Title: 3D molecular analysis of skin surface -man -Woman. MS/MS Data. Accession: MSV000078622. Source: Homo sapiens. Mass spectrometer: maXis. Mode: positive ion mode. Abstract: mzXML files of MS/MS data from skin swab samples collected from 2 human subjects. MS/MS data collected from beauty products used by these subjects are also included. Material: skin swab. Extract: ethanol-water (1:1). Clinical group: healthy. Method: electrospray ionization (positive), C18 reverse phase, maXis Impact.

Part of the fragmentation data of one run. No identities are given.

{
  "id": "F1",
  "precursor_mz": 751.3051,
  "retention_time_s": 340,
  "mz": [437.194,438.186,700.301,340.108,586.121,429.119,243.975,614.062,419.982,290.898,590.214,337.085,438.221,481.165],
  "i": [999,297,255,250,250,234,229,224,213,193,193,182,177,177]
}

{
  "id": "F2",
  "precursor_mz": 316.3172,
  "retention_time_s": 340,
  "mz": [316.321,149.061,105.033,243.105,275.036,242.079,189.097,251.235,232.104,178.999,127.844,192.995,283.032,157.168],
  "i": [999,295,121,109,109,93,91,85,73,71,65,65,65,59]
}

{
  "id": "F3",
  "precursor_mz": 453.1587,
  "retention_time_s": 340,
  "mz": [350.814,164.161,267.933,443.026,412.899,373.019,277.747,358.686,320.038,225.126,397.213,409.948,342.693,169.122],
  "i": [999,979,979,979,895,770,749,666,645,624,624,458,437,395]
}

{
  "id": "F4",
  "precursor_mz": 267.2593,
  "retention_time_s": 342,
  "mz": [125.098,246.872,224.094,107.085,132.985,251.200,249.157,251.159],
  "i": [999,950,835,737,638,557,508,458]
}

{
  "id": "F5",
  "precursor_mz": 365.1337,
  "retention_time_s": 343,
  "mz": [365.135,283.123,158.959,256.926,257.140,363.307,240.771,134.883,319.920,200.046],
  "i": [999,113,101,92,92,90,86,74,56,45]
}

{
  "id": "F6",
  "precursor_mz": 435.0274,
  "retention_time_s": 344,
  "mz": [394.030,324.249,339.785,305.122,411.028,433.281,351.843,433.248,365.138,292.081,433.347,425.429,392.167,304.142],
  "i": [999,961,961,923,811,754,735,735,716,679,679,659,603,565]
}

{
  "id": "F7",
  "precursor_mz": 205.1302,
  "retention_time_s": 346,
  "mz": [205.130,202.998,159.042,188.979,97.995,160.955,149.063,143.958,84.076,100.136,188.067,185.819],
  "i": [999,214,210,195,190,185,180,161,132,112,44,29]
}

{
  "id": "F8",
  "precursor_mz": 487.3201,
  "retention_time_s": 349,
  "mz": [487.325,425.959,237.082,406.919,288.926,362.306,323.104,395.869,279.208,446.262,465.048,323.275,449.484,184.944],
  "i": [999,537,426,416,389,379,314,314,305,296,296,204,194,176]
}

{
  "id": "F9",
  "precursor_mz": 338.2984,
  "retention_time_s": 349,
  "mz": [338.300,313.936,298.979,215.063,302.877,294.258,264.164,336.210,320.319],
  "i": [999,714,699,685,600,571,414,385,157]
}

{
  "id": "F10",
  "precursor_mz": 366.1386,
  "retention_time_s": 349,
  "mz": [366.142,303.910,169.192,245.953,186.982,325.146,323.218,244.765,306.277,363.694,339.730,323.984,320.843,218.913],
  "i": [999,872,571,571,539,508,460,428,381,349,333,285,270,254]
}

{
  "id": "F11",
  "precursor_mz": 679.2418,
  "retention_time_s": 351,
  "mz": [365.135,337.101,366.140,338.113,379.183,312.667,93.006,367.143,319.842,364.271,365.066,677.039,363.173,487.082],
  "i": [999,406,151,101,99,97,94,94,90,83,83,81,77,77]
}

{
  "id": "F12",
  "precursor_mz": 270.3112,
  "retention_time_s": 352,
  "mz": [270.313,120.998,268.162,224.914,233.152,252.242,100.101,161.170],
  "i": [999,213,178,170,170,151,46,23]
}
